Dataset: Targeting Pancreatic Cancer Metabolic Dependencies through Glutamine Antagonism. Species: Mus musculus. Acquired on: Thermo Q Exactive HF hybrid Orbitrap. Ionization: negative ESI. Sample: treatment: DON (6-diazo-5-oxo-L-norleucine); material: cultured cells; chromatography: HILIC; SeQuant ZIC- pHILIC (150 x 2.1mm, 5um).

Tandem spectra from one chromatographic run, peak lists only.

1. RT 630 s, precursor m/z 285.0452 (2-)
76.9689 ... 10
77.9951 ... 7
78.0010 ... 9
78.0115 ... 7
78.0194 ... 13
78.0249 ... 5
78.0330 ... 7
94.9793 ... 8
110.6311 ... 6
118.9793 ... 5
120.9756 ... 5
121.8646 ... 11
121.8856 ... 10
121.8962 ... 7
121.9127 ... 15
121.9377 ... 4
205.0170 ... 11
214.0479 ... 5
223.0273 ... 14
249.0246 ... 100
267.0351 ... 53
285.0464 ... 20

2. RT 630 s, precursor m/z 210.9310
73.8888 ... 17
77.9893 ... 38
78.0004 ... 100
78.0079 ... 29
78.0126 ... 75
78.0181 ... 30
78.0219 ... 71
78.0273 ... 52
78.0361 ... 30
78.0515 ... 17
115.9282 ... 16
121.8498 ... 37
121.8733 ... 88
121.8963 ... 99
121.9138 ... 82
121.9239 ... 30
121.9422 ... 17

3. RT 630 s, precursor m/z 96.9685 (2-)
55.0057 ... 3
67.4789 ... 4
77.9760 ... 5
77.9878 ... 9
77.9993 ... 20
78.0107 ... 17
78.0201 ... 16
78.0256 ... 6
78.0341 ... 9
78.9580 ... 100
82.0895 ... 3
84.6139 ... 4
93.7450 ... 5
95.3803 ... 5
96.9684 ... 8
110.0261 ... 5
110.0338 ... 9

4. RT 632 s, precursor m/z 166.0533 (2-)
77.9754 ... 4
77.9895 ... 5
77.9977 ... 13
78.0071 ... 4
78.0117 ... 10
78.0161 ... 4
78.0230 ... 12
78.0275 ... 6
78.0339 ... 7
79.9563 ... 51
104.9340 ... 3
110.3464 ... 4
110.3560 ... 4
121.8365 ... 4
121.8474 ... 5
121.8633 ... 6
121.8739 ... 8
121.8911 ... 17
121.8992 ... 4
121.9129 ... 16
121.9340 ... 5
166.0536 ... 100

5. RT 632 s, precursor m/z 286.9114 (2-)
77.9879 ... 7
77.9933 ... 5
78.0007 ... 10
78.0084 ... 7
78.0132 ... 5
78.0175 ... 8
78.0238 ... 6
78.0277 ... 7
110.1478 ... 5
110.1559 ... 4
121.8473 ... 4
121.8606 ... 4
121.8726 ... 10
121.8868 ... 11
121.8971 ... 6
121.9052 ... 9
121.9174 ... 6
121.9254 ... 5
182.0875 ... 4
214.9138 ... 39
232.9246 ... 100
251.0224 ... 6

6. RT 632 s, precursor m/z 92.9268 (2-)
53.7813 ... 14
66.1457 ... 15
74.9898 ... 19
76.2341 ... 14
76.9864 ... 30
77.9737 ... 16
77.9869 ... 31
77.9991 ... 91
78.0121 ... 55
78.0163 ... 31
78.0219 ... 89
78.0320 ... 41
92.9268 ... 100
94.9969 ... 37
95.3340 ... 23
109.9796 ... 24
109.9874 ... 32

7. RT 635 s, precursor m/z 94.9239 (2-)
76.9690 ... 100
77.9880 ... 3
77.9950 ... 3
78.0008 ... 2
78.0086 ... 4
78.0191 ... 5
78.0291 ... 3
94.9240 ... 5
110.3992 ... 2

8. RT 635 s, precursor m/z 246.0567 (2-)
77.9883 ... 15
77.9975 ... 21
78.0028 ... 15
78.0122 ... 33
78.0240 ... 33
78.0353 ... 12
79.9562 ... 42
93.7478 ... 9
110.2839 ... 15
121.8700 ... 36
121.8865 ... 22
121.8976 ... 32
121.9094 ... 19
121.9211 ... 21
121.9330 ... 9
128.6412 ... 9
166.0537 ... 70
182.3020 ... 10
196.0644 ... 100
211.8640 ... 14
211.8874 ... 17
246.0576 ... 9

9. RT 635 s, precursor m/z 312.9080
77.9884 ... 12
77.9938 ... 9
77.9993 ... 25
78.0037 ... 12
78.0100 ... 13
78.0149 ... 14
78.0189 ... 18
78.0236 ... 19
78.0285 ... 8
78.0321 ... 15
78.0367 ... 12
121.8436 ... 17
121.8643 ... 28
121.8857 ... 25
121.8962 ... 24
121.9123 ... 29
121.9216 ... 17
182.2138 ... 9
214.9140 ... 23
258.9210 ... 85
276.8794 ... 8
276.9322 ... 100

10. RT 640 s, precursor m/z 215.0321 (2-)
77.9872 ... 38
77.9964 ... 29
78.0017 ... 73
78.0108 ... 68
78.0227 ... 100
78.0294 ... 30
78.0344 ... 49
100.4212 ... 18
110.6583 ... 28
110.6665 ... 33
121.8229 ... 18
121.8705 ... 93
121.8886 ... 72
121.8992 ... 26
121.9035 ... 17
121.9119 ... 75
121.9227 ... 32
121.9252 ... 26
121.9354 ... 28
182.9403 ... 28
216.6954 ... 21
216.8922 ... 25

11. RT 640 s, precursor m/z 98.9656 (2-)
50.4016 ... 16
52.6476 ... 15
54.0119 ... 15
68.2864 ... 18
73.2486 ... 16
73.9111 ... 20
77.9655 ... 16
77.9897 ... 32
77.9996 ... 100
78.0082 ... 40
78.0137 ... 64
78.0200 ... 36
78.0252 ... 47
78.0367 ... 32
78.0562 ... 20
110.4121 ... 46
110.4200 ... 25

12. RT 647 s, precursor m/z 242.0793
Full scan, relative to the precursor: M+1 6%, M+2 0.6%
78.0232 ... 2
78.9580 ... 100
121.8730 ... 2
121.8946 ... 3
152.9949 ... 20
168.0424 ... 64
171.0055 ... 6
242.0798 ... 99

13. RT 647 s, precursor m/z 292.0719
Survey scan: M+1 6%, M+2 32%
78.0003 ... 4
78.0130 ... 3
78.0168 ... 2
78.0235 ... 3
78.9580 ... 28
121.8709 ... 4
121.8966 ... 3
121.9042 ... 3
121.9170 ... 3
152.9954 ... 3
168.0424 ... 7
242.0799 ... 100

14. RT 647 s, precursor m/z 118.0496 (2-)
72.0080 ... 30
74.0237 ... 100
77.9756 ... 21
77.9852 ... 18
77.9940 ... 19
77.9997 ... 50
78.0091 ... 42
78.0138 ... 16
78.0210 ... 69
78.0256 ... 15
78.0331 ... 27
93.7427 ... 13
102.4943 ... 13
110.3036 ... 20
110.3113 ... 24
121.8371 ... 14
121.8472 ... 17
121.8657 ... 60
121.8829 ... 36
121.8948 ... 53
121.9072 ... 38
121.9183 ... 29

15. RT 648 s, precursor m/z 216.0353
77.9747 ... 19
77.9852 ... 33
77.9954 ... 29
78.0007 ... 51
78.0115 ... 51
78.0189 ... 57
78.0244 ... 37
78.0319 ... 50
78.0365 ... 16
78.0542 ... 15
110.0630 ... 35
121.8401 ... 19
121.8485 ... 32
121.8677 ... 100
121.8899 ... 99
121.8985 ... 26
121.9154 ... 79
121.9305 ... 32
121.9396 ... 18
152.8773 ... 15
181.9503 ... 20
213.8740 ... 44

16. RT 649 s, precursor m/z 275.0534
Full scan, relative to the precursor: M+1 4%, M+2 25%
59.0129 ... 54
71.0129 ... 26
77.9863 ... 32
77.9910 ... 29
78.0011 ... 78
78.0107 ... 98
78.0180 ... 31
78.0232 ... 100
78.0351 ... 31
89.0231 ... 62
101.0232 ... 57
121.8487 ... 32
121.8673 ... 99
121.8775 ... 28
121.8863 ... 54
121.8971 ... 55
121.9047 ... 38
121.9107 ... 77
121.9211 ... 32
121.9345 ... 34
149.0450 ... 61
239.0765 ... 29

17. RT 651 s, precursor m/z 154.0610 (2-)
67.0289 ... 5
72.0079 ... 6
77.9838 ... 4
77.9976 ... 10
78.0104 ... 10
78.0209 ... 12
78.0315 ... 5
80.0366 ... 8
81.0446 ... 7
93.0447 ... 49
108.0556 ... 6
109.0400 ... 3
110.0714 ... 13
121.8407 ... 4
121.8670 ... 12
121.8819 ... 5
121.8928 ... 14
121.9120 ... 12
121.9337 ... 4
136.0506 ... 7
137.0348 ... 33
154.0614 ... 100

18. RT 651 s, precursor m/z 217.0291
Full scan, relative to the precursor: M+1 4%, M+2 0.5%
74.0107 ... 14
77.9842 ... 26
77.9890 ... 27
77.9951 ... 48
78.0004 ... 24
78.0069 ... 41
78.0155 ... 39
78.0214 ... 68
78.0296 ... 30
121.8421 ... 31
121.8510 ... 18
121.8640 ... 77
121.8746 ... 20
121.8868 ... 100
121.9039 ... 52
121.9152 ... 50
121.9231 ... 27
121.9315 ... 26
213.8751 ... 13

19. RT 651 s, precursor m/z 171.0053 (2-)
78.0014 ... 2
78.0229 ... 3
78.9580 ... 100
96.9593 ... 2
96.9685 ... 5
121.8693 ... 3
121.8918 ... 4
121.9114 ... 3
171.0070 ... 17

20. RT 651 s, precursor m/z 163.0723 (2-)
72.0333 ... 4
75.0116 ... 5
77.9983 ... 6
78.0037 ... 3
78.0110 ... 9
78.0169 ... 5
78.0209 ... 6
78.0268 ... 4
86.0443 ... 4
87.0525 ... 4
100.0556 ... 37
110.3505 ... 4
116.0506 ... 3
116.0634 ... 6
118.0790 ... 12
121.8687 ... 8
121.8934 ... 13
121.9040 ... 4
121.9129 ... 9
145.0492 ... 30
145.0621 ... 5
163.0728 ... 100

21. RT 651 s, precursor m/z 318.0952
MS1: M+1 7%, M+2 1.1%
60.9922 ... 12
77.9781 ... 17
77.9877 ... 25
77.9929 ... 12
77.9968 ... 23
78.0022 ... 38
78.0110 ... 50
78.0231 ... 60
78.0343 ... 21
78.9580 ... 74
110.1292 ... 24
110.1366 ... 17
121.8462 ... 21
121.8739 ... 39
121.8923 ... 76
121.9000 ... 14
121.9137 ... 72
121.9375 ... 20
171.0058 ... 100
182.0557 ... 19
197.0224 ... 22
211.7862 ... 43

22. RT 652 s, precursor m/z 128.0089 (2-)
60.4220 ... 16
77.9882 ... 44
77.9975 ... 92
78.0027 ... 22
78.0074 ... 29
78.0127 ... 33
78.0194 ... 95
78.0316 ... 47
78.0364 ... 16
78.0575 ... 21
87.2501 ... 19
88.5312 ... 17
95.8908 ... 18
110.6261 ... 23
110.6429 ... 21
121.8480 ... 32
121.8681 ... 100
121.8850 ... 68
121.8959 ... 43
121.9093 ... 94
121.9334 ... 38
128.0096 ... 36

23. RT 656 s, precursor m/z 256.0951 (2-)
77.9880 ... 4
77.9992 ... 9
78.0091 ... 6
78.0172 ... 3
78.0228 ... 7
78.0304 ... 3
78.0356 ... 3
78.9580 ... 100
96.9682 ... 3
110.9216 ... 4
121.8471 ... 3
121.8674 ... 8
121.8884 ... 9
121.9050 ... 3
121.9150 ... 8
121.9304 ... 3
152.9952 ... 15
171.0055 ... 10
182.0583 ... 45
214.4886 ... 3
256.0956 ... 95

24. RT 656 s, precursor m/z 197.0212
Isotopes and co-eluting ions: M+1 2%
77.9833 ... 3
77.9879 ... 4
77.9945 ... 4
77.9989 ... 11
78.0104 ... 12
78.0189 ... 8
78.0242 ... 7
78.0279 ... 4
78.0328 ... 5
78.9580 ... 73
96.9685 ... 3
121.8448 ... 3
121.8576 ... 3
121.8660 ... 10
121.8783 ... 4
121.8877 ... 12
121.9052 ... 8
121.9156 ... 12
121.9320 ... 4
122.9844 ... 26
152.9950 ... 100
197.0218 ... 23

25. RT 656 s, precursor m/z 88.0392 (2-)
52.8949 ... 9
54.4087 ... 9
64.4291 ... 9
77.9748 ... 9
77.9861 ... 17
77.9905 ... 11
77.9970 ... 31
78.0024 ... 19
78.0084 ... 26
78.0137 ... 13
78.0182 ... 8
78.0223 ... 51
78.0311 ... 17
78.0356 ... 14
78.0452 ... 9
88.0394 ... 100
104.9373 ... 8

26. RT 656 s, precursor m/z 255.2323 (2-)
77.9759 ... 3
77.9856 ... 5
77.9902 ... 3
77.9996 ... 11
78.0089 ... 7
78.0144 ... 5
78.0212 ... 13
78.0334 ... 5
95.3886 ... 3
110.0375 ... 4
110.0452 ... 4
121.8461 ... 4
121.8641 ... 5
121.8749 ... 7
121.8922 ... 16
121.9020 ... 3
121.9166 ... 11
121.9388 ... 3
128.3531 ... 5
181.9022 ... 3
212.9055 ... 7
255.2330 ... 100

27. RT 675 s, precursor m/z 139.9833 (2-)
76.0214 ... 10
77.9795 ... 6
77.9871 ... 9
77.9993 ... 24
78.0107 ... 24
78.0211 ... 24
78.0268 ... 8
78.0353 ... 7
93.7468 ... 6
95.6289 ... 5
95.9335 ... 100
110.3164 ... 5
110.3241 ... 6
110.3342 ... 7
121.8316 ... 6
121.8470 ... 10
121.8695 ... 25
121.8946 ... 28
121.9131 ... 25
121.9244 ... 8
128.6897 ... 8
139.9836 ... 70

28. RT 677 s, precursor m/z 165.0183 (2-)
77.9857 ... 6
77.9903 ... 5
77.9980 ... 20
78.0031 ... 6
78.0112 ... 14
78.0159 ... 4
78.0215 ... 22
78.0315 ... 9
88.6062 ... 4
110.7083 ... 9
121.0284 ... 100
121.8471 ... 6
121.8613 ... 6
121.8728 ... 15
121.8869 ... 16
121.8972 ... 6
121.9061 ... 13
121.9181 ... 10
121.9371 ... 7
124.4541 ... 4
165.0183 ... 12
183.0086 ... 7

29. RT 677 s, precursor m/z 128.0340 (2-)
73.9449 ... 23
77.9872 ... 49
77.9948 ... 38
77.9999 ... 97
78.0070 ... 37
78.0125 ... 58
78.0178 ... 27
78.0229 ... 93
78.0328 ... 52
93.7499 ... 19
95.8486 ... 20
100.2405 ... 18
110.4656 ... 45
117.7089 ... 19
121.8466 ... 34
121.8619 ... 33
121.8712 ... 100
121.8855 ... 55
121.8963 ... 77
121.9160 ... 93
121.9351 ... 31
128.0341 ... 68

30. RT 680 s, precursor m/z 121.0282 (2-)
51.4978 ... 16
73.9311 ... 17
74.1432 ... 15
77.4804 ... 16
77.9868 ... 41
77.9989 ... 98
78.0113 ... 70
78.0154 ... 32
78.0216 ... 100
78.0295 ... 47
78.0348 ... 22
78.9247 ... 15
93.7452 ... 25
95.8187 ... 18
110.5250 ... 27
110.5346 ... 30
112.0365 ... 18
121.0282 ... 55
128.9261 ... 26

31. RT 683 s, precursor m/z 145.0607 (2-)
77.9748 ... 23
77.9896 ... 32
77.9981 ... 71
78.0034 ... 26
78.0125 ... 52
78.0244 ... 80
78.0308 ... 28
78.0356 ... 39
84.0443 ... 30
93.7459 ... 20
110.5476 ... 21
110.5561 ... 33
121.8242 ... 22
121.8525 ... 23
121.8706 ... 100
121.8875 ... 51
121.8977 ... 35
121.9101 ... 57
121.9211 ... 46
127.0504 ... 50
128.0346 ... 23
145.0612 ... 66

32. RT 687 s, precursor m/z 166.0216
77.9557 ... 3
77.9896 ... 6
78.0018 ... 19
78.0058 ... 4
78.0130 ... 15
78.0239 ... 21
78.0328 ... 6
78.0374 ... 7
79.9563 ... 100
121.0280 ... 7
121.8532 ... 6
121.8781 ... 11
121.8908 ... 18
121.9024 ... 10
121.9105 ... 7
121.9209 ... 13
121.9388 ... 6
122.0318 ... 61
128.9086 ... 3

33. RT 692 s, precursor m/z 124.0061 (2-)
77.9991 ... 4
78.0117 ... 3
78.0220 ... 3
79.9563 ... 100
106.9799 ... 2
121.8745 ... 4
121.8879 ... 3
121.8993 ... 4
121.9184 ... 4
124.0063 ... 76

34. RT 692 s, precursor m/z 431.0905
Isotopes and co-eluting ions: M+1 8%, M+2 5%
77.9848 ... 5
77.9896 ... 6
77.9968 ... 11
78.0023 ... 6
78.0093 ... 12
78.0188 ... 12
78.0248 ... 11
78.0339 ... 9
79.9563 ... 37
121.8454 ... 7
121.8690 ... 21
121.8932 ... 20
121.9119 ... 19
121.9222 ... 6
121.9316 ... 6
124.0064 ... 67
128.0347 ... 8
143.0452 ... 15
210.0882 ... 8
254.0783 ... 6
272.0890 ... 11
306.0765 ... 100

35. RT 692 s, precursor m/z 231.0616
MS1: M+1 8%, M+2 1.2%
71.0127 ... 19
73.0398 ... 23
77.9892 ... 21
77.9972 ... 36
78.0026 ... 17
78.0112 ... 49
78.0218 ... 57
78.0328 ... 27
88.0393 ... 38
101.0712 ... 17
115.0027 ... 44
115.0503 ... 100
116.0344 ... 39
121.8700 ... 60
121.8850 ... 26
121.8958 ... 58
121.9058 ... 20
121.9168 ... 51
121.9377 ... 17
132.0294 ... 27
187.0719 ... 26
231.0622 ... 41

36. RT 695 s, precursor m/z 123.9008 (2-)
78.0234 ... 2
79.9563 ... 100
106.9801 ... 2
121.8933 ... 3
121.9158 ... 2
123.9011 ... 8

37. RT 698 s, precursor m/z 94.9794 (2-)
76.9690 ... 100
77.9980 ... 3
94.9796 ... 57

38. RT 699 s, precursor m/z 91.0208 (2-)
52.1285 ... 3
57.6306 ... 3
59.9663 ... 11
65.8257 ... 3
74.0435 ... 3
74.9897 ... 73
75.9611 ... 5
77.9717 ... 4
77.9771 ... 3
77.9867 ... 6
77.9953 ... 11
78.0006 ... 6
78.0098 ... 9
78.0142 ... 5
78.0212 ... 13
78.0262 ... 4
78.0324 ... 7
87.1048 ... 2
89.0990 ... 2
91.0210 ... 10
93.0004 ... 100
94.2915 ... 3

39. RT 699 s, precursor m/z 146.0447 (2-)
77.9866 ... 9
77.9955 ... 8
78.0010 ... 16
78.0104 ... 22
78.0148 ... 9
78.0211 ... 21
78.0264 ... 9
78.0334 ... 9
102.0550 ... 100
110.2448 ... 10
121.8445 ... 6
121.8558 ... 6
121.8611 ... 7
121.8720 ... 18
121.8905 ... 29
121.8992 ... 7
121.9130 ... 24
121.9219 ... 6
121.9363 ... 7
128.0343 ... 47
128.5842 ... 7
146.0444 ... 19

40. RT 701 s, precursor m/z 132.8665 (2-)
69.0017 ... 8
77.9850 ... 18
77.9897 ... 21
77.9988 ... 54
78.0084 ... 35
78.0138 ... 20
78.0207 ... 63
78.0255 ... 16
78.0328 ... 21
93.7472 ... 13
110.7248 ... 13
110.7335 ... 21
121.8449 ... 21
121.8566 ... 11
121.8630 ... 20
121.8737 ... 35
121.8917 ... 69
121.8999 ... 28
121.9157 ... 41
121.9243 ... 15
121.9379 ... 15
132.8670 ... 100

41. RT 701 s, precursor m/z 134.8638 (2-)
77.9882 ... 25
77.9975 ... 63
78.0031 ... 24
78.0125 ... 25
78.0191 ... 44
78.0246 ... 17
78.0308 ... 35
78.0360 ... 17
78.0439 ... 14
92.0240 ... 22
95.5819 ... 16
110.2734 ... 19
121.8460 ... 25
121.8643 ... 47
121.8756 ... 31
121.8938 ... 62
121.9024 ... 14
121.9071 ... 21
121.9177 ... 34
121.9304 ... 22
128.6226 ... 14
134.8641 ... 100

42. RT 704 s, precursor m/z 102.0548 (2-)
50.2379 ... 11
53.1799 ... 9
67.5254 ... 11
74.2586 ... 12
77.9842 ... 17
77.9887 ... 20
77.9984 ... 68
78.0027 ... 17
78.0070 ... 24
78.0125 ... 39
78.0187 ... 32
78.0242 ... 30
78.0308 ... 21
78.0351 ... 14
85.4683 ... 9
93.7436 ... 15
102.0549 ... 100
110.9216 ... 14
110.9292 ... 25

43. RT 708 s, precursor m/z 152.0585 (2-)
77.9969 ... 5
78.0098 ... 6
78.0195 ... 6
78.0294 ... 2
107.0445 ... 3
107.0655 ... 100
110.9787 ... 3
121.8233 ... 2
121.8627 ... 3
121.8737 ... 4
121.8869 ... 6
121.9065 ... 3
121.9176 ... 4
134.0481 ... 55
152.0589 ... 38

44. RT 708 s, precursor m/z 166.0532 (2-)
77.9829 ... 6
77.9914 ... 8
77.9969 ... 18
78.0056 ... 7
78.0113 ... 5
78.0170 ... 14
78.0289 ... 7
78.0331 ... 4
79.9563 ... 51
93.7468 ... 4
110.6879 ... 6
110.6964 ... 7
121.8408 ... 6
121.8568 ... 9
121.8683 ... 15
121.8767 ... 3
121.8850 ... 18
121.9086 ... 18
121.9306 ... 7
129.1147 ... 3
166.0536 ... 100
182.9913 ... 5

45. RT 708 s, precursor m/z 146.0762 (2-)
77.9986 ... 5
78.0096 ... 4
78.0193 ... 4
78.0337 ... 2
102.0550 ... 100
110.2081 ... 2
121.8673 ... 5
121.8896 ... 6
121.9075 ... 3
128.0342 ... 45

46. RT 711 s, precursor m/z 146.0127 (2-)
77.9967 ... 3
78.0084 ... 2
78.0230 ... 2
102.0550 ... 100
121.8688 ... 4
121.8914 ... 4
121.9086 ... 3
128.0343 ... 47

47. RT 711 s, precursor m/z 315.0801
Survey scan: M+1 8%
77.9854 ... 9
77.9985 ... 15
78.0061 ... 8
78.0166 ... 11
78.0222 ... 9
78.0272 ... 5
78.0326 ... 8
102.0549 ... 11
121.8413 ... 7
121.8662 ... 19
121.8818 ... 6
121.8926 ... 14
121.9019 ... 8
121.9135 ... 17
121.9331 ... 8
128.0343 ... 11
146.0450 ... 100
152.1470 ... 4
168.0276 ... 27
211.8504 ... 12
222.9631 ... 4
315.0796 ... 16

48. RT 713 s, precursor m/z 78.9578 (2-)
52.3532 ... 1
68.2174 ... 1
70.5003 ... 1
73.7154 ... 1
78.9580 ... 100
84.0467 ... 1
88.6056 ... 1
95.9061 ... 1
95.9140 ... 1
96.9765 ... 1

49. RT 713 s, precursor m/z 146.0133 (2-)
77.9972 ... 4
78.0101 ... 4
78.0202 ... 4
102.0550 ... 100
121.8680 ... 4
121.8922 ... 5
121.9111 ... 4
128.0343 ... 47

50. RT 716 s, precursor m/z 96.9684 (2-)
55.8133 ... 3
77.9665 ... 3
77.9727 ... 2
78.0020 ... 9
78.0082 ... 4
78.0135 ... 8
78.0221 ... 11
78.0278 ... 3
78.0356 ... 3
78.0667 ... 2
78.9580 ... 100
96.9682 ... 10
104.8723 ... 2
110.5127 ... 2
110.5205 ... 3
110.5296 ... 3
110.5405 ... 3

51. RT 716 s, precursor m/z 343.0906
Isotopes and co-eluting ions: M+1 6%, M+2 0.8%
77.9984 ... 13
78.0096 ... 12
78.0166 ... 4
78.0209 ... 14
78.0337 ... 5
78.9580 ... 100
96.9684 ... 5
121.8441 ... 4
121.8628 ... 6
121.8736 ... 7
121.8825 ... 4
121.8931 ... 16
121.9065 ... 5
121.9167 ... 4
121.9230 ... 3
152.9945 ... 16
171.0058 ... 33
214.0482 ... 31
214.8127 ... 3
284.7960 ... 3
325.0801 ... 11
343.0915 ... 90

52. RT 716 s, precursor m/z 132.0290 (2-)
71.0125 ... 19
77.9860 ... 11
77.9915 ... 8
77.9955 ... 17
78.0017 ... 20
78.0107 ... 26
78.0233 ... 28
78.0296 ... 13
78.0350 ... 13
88.0394 ... 100
110.1202 ... 15
115.0023 ... 24
121.8428 ... 11
121.8615 ... 13
121.8732 ... 26
121.8898 ... 45
121.9047 ... 8
121.9152 ... 33
121.9381 ... 10
128.4379 ... 10
128.4473 ... 9
132.0290 ... 34

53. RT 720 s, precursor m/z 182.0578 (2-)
77.9859 ... 4
77.9932 ... 3
77.9988 ... 6
78.0064 ... 3
78.0154 ... 5
78.0217 ... 7
78.0260 ... 3
78.0314 ... 3
78.9580 ... 100
95.9604 ... 3
96.9685 ... 3
110.9000 ... 2
110.9085 ... 4
121.8411 ... 3
121.8500 ... 2
121.8658 ... 10
121.8742 ... 3
121.8901 ... 9
121.8986 ... 3
121.9099 ... 10
121.9286 ... 3
182.0583 ... 6

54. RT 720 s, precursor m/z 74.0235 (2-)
60.3216 ... 2
62.0057 ... 2
74.0237 ... 100
77.9737 ... 2
77.9865 ... 3
77.9987 ... 11
78.0108 ... 7
78.0206 ... 10
78.0303 ... 4
78.0351 ... 4
78.0460 ... 2
93.4645 ... 2
93.7444 ... 3

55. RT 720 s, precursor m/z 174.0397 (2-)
58.0287 ... 24
59.0127 ... 12
77.9892 ... 8
77.9966 ... 25
78.0096 ... 14
78.0139 ... 9
78.0198 ... 28
78.0297 ... 12
88.0394 ... 100
110.4390 ... 11
112.0395 ... 9
114.0185 ... 17
115.0027 ... 12
121.8495 ... 9
121.8636 ... 25
121.8743 ... 10
121.8886 ... 28
121.9102 ... 28
121.9281 ... 12
130.0500 ... 30
156.0293 ... 8
174.0402 ... 29

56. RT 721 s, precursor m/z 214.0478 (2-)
77.9889 ... 6
77.9973 ... 19
78.0028 ... 7
78.0117 ... 14
78.0234 ... 14
78.0341 ... 7
78.9580 ... 100
87.2488 ... 4
110.1322 ... 7
121.8457 ... 7
121.8629 ... 8
121.8734 ... 13
121.8908 ... 27
121.9127 ... 21
121.9218 ... 4
121.9350 ... 8
128.4591 ... 6
140.0108 ... 75
152.9951 ... 25
182.0552 ... 5
214.0483 ... 90
222.4000 ... 5

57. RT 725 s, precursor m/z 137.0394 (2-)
74.0229 ... 15
75.0116 ... 2
77.9872 ... 3
77.9952 ... 6
78.0007 ... 3
78.0092 ... 6
78.0201 ... 8
78.0309 ... 4
92.0464 ... 100
110.9186 ... 3
119.0158 ... 24
119.0289 ... 5
121.8474 ... 2
121.8636 ... 7
121.8907 ... 9
121.9109 ... 8
121.9330 ... 3
137.0398 ... 35

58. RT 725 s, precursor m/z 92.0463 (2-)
52.5297 ... 9
63.2862 ... 11
75.9890 ... 22
77.9799 ... 12
77.9888 ... 20
77.9968 ... 51
78.0022 ... 25
78.0101 ... 54
78.0156 ... 10
78.0214 ... 70
78.0259 ... 16
78.0322 ... 23
80.1032 ... 11
82.4910 ... 14
83.3077 ... 10
83.7422 ... 11
88.2162 ... 10
92.0464 ... 100
93.7439 ... 11
93.9992 ... 24
94.2735 ... 10
95.9153 ... 14

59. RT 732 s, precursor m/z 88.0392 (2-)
63.3175 ... 7
77.9730 ... 8
77.9840 ... 11
77.9889 ... 8
77.9997 ... 33
78.0050 ... 10
78.0100 ... 27
78.0148 ... 24
78.0176 ... 10
78.0232 ... 25
78.0307 ... 14
83.0485 ... 6
86.1366 ... 7
88.0393 ... 100
95.7235 ... 7
103.9387 ... 7

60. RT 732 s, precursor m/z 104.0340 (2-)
72.0080 ... 44
74.0237 ... 100
77.9868 ... 17
77.9982 ... 47
78.0055 ... 14
78.0103 ... 46
78.0156 ... 25
78.0195 ... 24
78.0256 ... 30
78.0337 ... 19
95.4921 ... 13
104.0338 ... 38
110.1598 ... 14
110.1675 ... 14
110.2105 ... 11
121.8471 ... 18
121.8713 ... 53
121.8841 ... 14
121.8947 ... 54
121.9034 ... 11
121.9122 ... 48
121.9236 ... 15
